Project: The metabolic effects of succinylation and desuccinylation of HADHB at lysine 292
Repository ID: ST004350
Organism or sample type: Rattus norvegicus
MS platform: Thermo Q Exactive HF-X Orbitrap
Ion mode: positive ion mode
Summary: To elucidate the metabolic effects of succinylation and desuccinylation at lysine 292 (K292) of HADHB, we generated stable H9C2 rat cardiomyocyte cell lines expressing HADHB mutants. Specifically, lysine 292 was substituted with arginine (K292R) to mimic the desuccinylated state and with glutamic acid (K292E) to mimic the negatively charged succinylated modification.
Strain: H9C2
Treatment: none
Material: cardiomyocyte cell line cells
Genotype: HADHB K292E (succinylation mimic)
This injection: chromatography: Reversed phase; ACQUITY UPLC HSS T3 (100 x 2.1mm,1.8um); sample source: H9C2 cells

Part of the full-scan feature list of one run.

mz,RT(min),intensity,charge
994.1049,2.85,1.1e6,-
160.1333,2.85,1.0e6,-
537.1658,2.85,8.3e5,-
80.9485,2.85,8.1e5,-
689.6094,2.85,7.8e5,-
163.1242,2.85,7.0e5,-
98.0141,2.85,6.7e5,-
78.8988,2.85,6.7e5,-
140.0738,2.86,3.1e6,-
297.1594,2.86,1.9e6,2
190.0894,2.86,1.6e6,-
417.4917,2.86,1.5e6,-
612.1893,2.86,1.5e6,-
245.1866,2.86,1.3e6,-
78.8801,2.86,1.3e6,-
78.8959,2.86,1.1e6,-
703.3618,2.86,1.0e6,-
155.3260,2.86,8.2e5,-
707.6466,2.86,8.2e5,-
218.1387,2.86,6.7e5,-
406.1644,2.88,3.8e6,1
827.7535,2.88,3.2e6,-
144.9824,2.88,2.4e6,-
695.0770,2.88,2.4e6,-
180.0657,2.88,1.9e6,-
138.0664,2.88,1.1e6,-
236.9569,2.88,7.4e5,-
155.3575,2.88,7.0e5,-
155.2948,2.88,5.3e5,-
312.1643,2.89,3.6e6,2
425.4832,2.89,3.2e6,2
618.0685,2.89,2.4e6,-
694.9299,2.89,2.4e6,-
383.8888,2.89,2.1e6,3
566.9721,2.89,1.9e6,-
442.0757,2.89,1.5e6,-
778.4050,2.89,1.3e6,-
125.0600,2.89,9.4e5,-
78.8667,2.89,5.9e5,-
149.0165,2.89,5.7e5,-
431.4258,2.90,5.1e6,-
425.7349,2.90,4.9e6,-
538.7792,2.90,3.7e6,2
354.1451,2.90,3.0e6,-
619.5643,2.90,2.5e6,-
183.1017,2.90,2.1e6,-
138.0914,2.90,1.8e6,-
615.6918,2.90,1.6e6,-
777.7409,2.90,1.2e6,-
223.1537,2.90,1.1e6,-
245.1367,2.90,1.1e6,-
717.7052,2.90,1.1e6,-
612.0678,2.90,9.5e5,-
615.9469,2.90,9.3e5,-
415.2670,2.90,9.0e5,-
393.4743,2.90,8.9e5,-
149.0312,2.90,4.8e5,-
538.5311,2.91,3.5e6,2
431.6280,2.91,3.3e6,-
754.1568,2.91,2.0e6,2
754.4132,2.91,1.5e6,-
82.0656,2.91,6.0e5,-
470.2982,2.93,1.1e6,-
619.6886,2.93,1.0e6,-
126.0333,2.93,9.2e5,-
217.1801,2.93,7.9e5,-
251.0472,2.93,7.9e5,-
100.0398,2.93,7.7e5,-
223.0958,2.93,6.5e5,-
393.5269,2.93,5.8e5,-
141.9835,2.93,5.5e5,-
371.1005,2.93,5.3e5,-
89.0683,2.93,5.0e5,-
624.3269,2.94,9.4e5,-
85.0514,2.94,6.7e5,-
97.0402,2.94,6.7e5,-
216.0074,2.94,5.0e5,-
560.9918,2.95,1.8e6,3
387.7301,2.95,1.2e6,-
753.9015,2.95,1.1e6,-
241.0504,2.95,5.8e5,-
420.9941,2.96,4.0e6,2
421.2440,2.96,3.8e6,-
144.1750,2.96,3.4e6,-
379.2241,2.96,2.2e6,2
285.1570,2.96,2.1e6,3
262.1115,2.96,1.8e6,-
387.4794,2.96,9.2e5,-
105.0339,2.96,8.5e5,-
931.4810,2.96,8.5e5,3
158.1175,2.96,7.1e5,-
107.0495,2.96,5.1e5,-
115.0392,2.96,4.9e5,-
706.0829,2.98,3.3e6,-
313.1617,2.98,1.1e6,-
398.2248,2.98,7.0e5,-
89.0089,2.98,6.7e5,-
447.3464,2.98,6.6e5,-
155.0705,2.98,6.4e5,-
823.4217,2.98,5.8e5,-
149.0163,2.98,4.9e5,-
113.1077,2.98,4.9e5,-
617.8225,2.99,5.7e6,2
371.2272,2.99,2.9e6,1
706.6577,2.99,1.3e6,-
306.9130,2.99,1.0e6,-
823.5993,2.99,7.6e5,-
611.3208,2.99,7.3e5,-
155.9937,2.99,6.1e5,-
685.1983,2.99,5.6e5,-
164.0302,2.99,5.2e5,-
617.9463,3.00,6.9e6,-
549.3989,3.00,3.8e6,-
617.6983,3.00,2.1e6,-
549.1778,3.00,1.8e6,-
404.5847,3.00,1.5e6,3
393.2103,3.00,1.4e6,-
549.9665,3.00,8.4e5,-
696.3065,3.00,8.4e5,-
151.0757,3.00,5.7e5,-
142.0864,3.00,4.8e5,-
618.2011,3.01,4.5e6,-
307.1635,3.01,1.1e6,-
757.6598,3.01,1.1e6,-
219.1745,3.01,5.5e5,-
618.4486,3.03,2.4e6,-
768.0075,3.03,8.0e5,-
213.1103,3.03,7.4e5,-
149.1176,3.03,6.6e5,-
224.0920,3.03,5.6e5,-
135.0440,3.03,5.1e5,-
355.9444,3.04,4.9e6,-
620.9346,3.04,1.9e6,-
366.8930,3.04,1.1e6,-
618.5744,3.04,9.7e5,-
615.5696,3.04,8.8e5,-
255.1207,3.04,7.8e5,-
120.0256,3.04,7.7e5,-
185.1541,3.04,5.7e5,-
153.0346,3.04,5.0e5,-
618.0773,3.05,6.5e6,-
355.6922,3.05,5.6e6,2
549.2889,3.05,3.7e6,-
706.2243,3.05,2.8e6,-
473.9232,3.05,2.3e6,3
493.7044,3.05,1.8e6,2
986.3946,3.05,1.3e6,-
188.1280,3.05,1.1e6,-
268.9981,3.05,9.7e5,-
111.0919,3.05,6.1e5,-
75.0578,3.05,6.0e5,-
76.0650,3.05,5.6e5,-
284.9721,3.05,5.1e5,-
549.5095,3.06,4.1e6,-
706.3656,3.06,1.8e6,-
706.5157,3.06,1.5e6,-
434.4304,3.06,1.2e6,-
285.6671,3.06,9.1e5,-
356.4433,3.06,7.0e5,-
88.1127,3.06,5.8e5,-
433.8299,3.08,3.8e6,-
549.7322,3.08,2.0e6,-
542.0370,3.08,1.8e6,2
823.7646,3.08,1.1e6,-
252.9971,3.08,6.2e5,-
371.3164,3.08,5.0e5,-
102.0917,3.09,4.5e6,-
434.0300,3.09,4.0e6,-
172.1332,3.09,3.3e6,-
434.2293,3.09,2.9e6,-
705.9439,3.09,2.6e6,-
542.2855,3.09,9.6e5,-
428.9867,3.09,7.6e5,-
135.1171,3.09,7.0e5,-
160.0757,3.09,6.8e5,-
163.1257,3.09,5.7e5,-
215.9819,3.09,4.3e5,-
219.1134,3.10,5.8e6,1
202.0864,3.10,4.2e6,1
549.6202,3.10,3.1e6,-
154.1224,3.10,2.4e6,-
83.0645,3.10,1.5e6,-
620.8250,3.10,8.3e5,-
256.0143,3.10,6.0e5,-
82.0656,3.10,5.6e5,-
97.5150,3.10,4.8e5,-
145.0353,3.10,4.6e5,-
110.5224,3.11,3.8e6,-
409.5702,3.11,2.1e6,3
310.1138,3.11,1.1e6,-
549.9665,3.11,7.0e5,-
705.8013,3.11,6.7e5,-
795.6591,3.11,5.4e5,-
237.9448,3.11,4.1e5,-
84.0448,3.13,3.9e6,-
424.4981,3.13,1.1e6,-
313.2362,3.13,5.8e5,-
109.0765,3.13,4.8e5,-
538.1629,3.13,4.5e5,-
181.0150,3.13,4.1e5,-
327.7298,3.14,3.0e6,2
215.1263,3.14,3.0e6,-
502.2628,3.14,1.4e6,2
795.9128,3.14,1.2e6,-
424.7488,3.14,9.3e5,-
366.6894,3.14,7.5e5,-
221.1048,3.14,6.6e5,-
293.3526,3.14,5.8e5,-
438.7178,3.15,2.7e6,2
415.2533,3.15,2.1e6,-
502.5114,3.15,1.9e6,-
437.2365,3.15,1.2e6,-
265.5108,3.15,1.2e6,-
238.1107,3.15,7.2e5,-
172.1697,3.15,6.3e5,-
97.0291,3.15,5.9e5,-
366.4396,3.16,1.2e6,-
193.1435,3.16,9.5e5,-
233.0846,3.16,9.4e5,-
184.0830,3.16,5.8e5,-
219.1745,3.16,5.2e5,-
379.8650,3.18,1.8e6,3
250.1106,3.18,8.4e5,-
602.8348,3.18,6.8e5,-
115.0700,3.18,5.7e5,-
284.9730,3.18,5.4e5,-
351.2023,3.18,4.7e5,-
170.0612,3.18,4.3e5,-
133.1016,3.18,4.1e5,-
724.3665,3.19,7.3e5,-
255.1885,3.19,6.4e5,-
88.5097,3.19,4.7e5,-
891.7821,3.21,2.4e6,-
338.9478,3.21,1.5e6,-
134.0604,3.21,6.2e5,-
163.0753,3.21,6.2e5,-
97.5149,3.21,5.9e5,-
133.0861,3.21,5.8e5,-
168.1237,3.21,5.7e5,-
371.1013,3.21,4.6e5,-
156.0767,3.21,4.6e5,-
344.2100,3.23,3.6e6,-
429.7600,3.23,2.9e6,-
579.3070,3.23,1.2e6,2
369.9442,3.23,7.1e5,-
112.1126,3.23,5.5e5,-
148.0967,3.23,4.9e5,-
153.0345,3.23,4.3e5,-
891.6380,3.24,2.6e6,-
450.5936,3.24,2.3e6,3
891.4971,3.24,2.0e6,-
828.4159,3.24,7.8e5,-
391.2853,3.24,7.2e5,-
322.1760,3.24,6.3e5,-
165.9829,3.24,5.8e5,-
352.1233,3.24,4.9e5,-
113.0713,3.24,4.8e5,-
182.0812,3.24,4.8e5,-
223.0963,3.24,4.7e5,-
113.1076,3.24,4.6e5,-
269.1074,3.24,4.4e5,-
265.1766,3.25,2.0e6,-
481.2114,3.25,1.9e6,-
891.9238,3.25,1.5e6,-
414.0387,3.25,1.3e6,-
268.6486,3.25,1.2e6,-
83.0665,3.25,1.1e6,-
344.6110,3.25,7.9e5,-
620.8831,3.25,5.7e5,-
321.9883,3.25,5.3e5,-
299.0618,3.25,4.4e5,-
112.0228,3.25,4.0e5,-
241.1088,3.26,4.0e6,2
116.1075,3.26,3.9e6,-
344.0090,3.26,3.5e6,-
194.0814,3.26,2.0e6,-
891.3526,3.26,2.0e6,-
212.1181,3.26,1.6e6,-
120.0560,3.26,1.5e6,-
413.8403,3.26,1.5e6,-
595.7945,3.26,8.9e5,-
430.5121,3.26,6.8e5,-
152.0706,3.26,5.6e5,-
116.5243,3.26,4.0e5,-
344.4100,3.28,1.9e6,-
576.0480,3.28,1.6e6,-
576.2963,3.28,1.3e6,-
555.5544,3.28,1.1e6,-
146.9805,3.28,1.0e6,-
137.5297,3.28,9.1e5,-
481.2622,3.28,7.8e5,-
307.5104,3.28,7.6e5,-
312.8586,3.28,7.6e5,-
197.0792,3.28,6.5e5,-
160.0430,3.28,6.5e5,-
197.1173,3.28,5.6e5,-
174.1129,3.28,4.8e5,-
476.3084,3.29,6.7e6,1
430.0108,3.29,2.9e6,-
555.8068,3.29,1.4e6,-
430.2606,3.29,1.3e6,-
459.2816,3.29,1.1e6,-
880.3571,3.29,1.1e6,-
572.6745,3.29,7.7e5,-
353.4528,3.29,6.6e5,-
161.0961,3.29,5.2e5,-
139.4968,3.29,3.9e5,-
233.0949,3.30,6.3e6,1
575.7986,3.30,8.7e5,-
75.0578,3.30,6.5e5,-
114.8932,3.30,4.8e5,-
102.5326,3.30,4.7e5,-
229.1437,3.30,4.7e5,-
446.8550,3.32,3.3e6,-
288.0690,3.32,2.7e6,-
458.0616,3.32,7.4e5,-
495.6064,3.32,6.4e5,-
557.5698,3.33,4.6e6,2
111.1170,3.33,4.5e6,-
743.0880,3.33,1.8e6,3
457.8589,3.33,1.3e6,-
571.8232,3.33,1.0e6,-
457.6582,3.33,9.1e5,-
684.1982,3.33,7.8e5,-
469.4642,3.33,7.4e5,-
167.1541,3.33,5.3e5,-
557.8175,3.34,6.6e6,2
446.6567,3.34,6.1e6,-
391.7179,3.34,2.5e6,2
719.4233,3.34,2.4e6,2
391.9717,3.34,2.4e6,-
679.0517,3.34,1.7e6,3
627.8335,3.34,1.5e6,2
743.7508,3.34,1.3e6,-
359.1966,3.34,8.0e5,-
359.4481,3.34,6.3e5,-
593.1573,3.34,6.1e5,-
328.2337,3.34,5.4e5,-
137.0251,3.34,4.0e5,-
446.2567,3.35,7.0e6,1
142.1225,3.35,4.6e6,-
558.0651,3.35,3.9e6,-
210.1096,3.35,3.8e6,-
414.2423,3.35,1.9e6,3
124.1121,3.35,1.6e6,-
447.0570,3.35,1.4e6,-
585.7883,3.35,9.6e5,-
572.0718,3.35,8.1e5,-
313.0259,3.35,7.9e5,-
458.2608,3.35,6.5e5,-
149.0308,3.35,3.9e5,-
351.8637,3.37,2.4e6,3
288.5707,3.37,8.5e5,-
267.1204,3.37,6.1e5,-
90.0747,3.37,5.3e5,-
733.4316,3.38,2.4e6,2
123.1169,3.38,2.3e6,-
169.1222,3.38,1.6e6,-
575.1326,3.38,1.1e6,-
245.1865,3.38,8.5e5,-
828.4152,3.38,8.1e5,-
114.0171,3.38,6.7e5,-
200.0230,3.38,5.9e5,-
272.1319,3.38,5.2e5,-
438.1364,3.39,1.8e6,-
744.0887,3.39,9.5e5,-
558.5671,3.39,8.4e5,-
158.0964,3.39,5.6e5,-
123.0450,3.39,3.7e5,-
520.3319,3.40,3.3e6,1
433.2459,3.40,2.1e6,1
341.9497,3.40,1.2e6,-
145.1222,3.40,5.3e5,-
341.6988,3.42,1.5e6,2
555.3218,3.42,9.6e5,-
126.0918,3.42,6.7e5,-
224.0921,3.42,5.4e5,-
187.0963,3.42,4.4e5,-
585.2958,3.43,1.2e6,-
381.1005,3.43,1.0e6,2
709.6434,3.43,9.7e5,-
258.1154,3.43,8.0e5,-
170.0815,3.43,7.7e5,-
225.1315,3.43,4.7e5,-
241.1087,3.44,2.5e6,2
514.2877,3.44,1.3e6,3
128.1073,3.44,1.1e6,-
609.8468,3.44,1.0e6,-
466.5897,3.44,9.2e5,-
552.6189,3.44,8.9e5,-
129.0662,3.44,7.3e5,-
167.9987,3.44,5.7e5,-
405.0100,3.44,5.1e5,-
112.1126,3.44,4.5e5,-
407.2016,3.45,4.1e6,2
199.0946,3.45,2.8e6,-
481.2115,3.45,2.0e6,-
837.7406,3.45,8.6e5,3
549.2887,3.45,7.7e5,-
137.5297,3.45,6.8e5,-
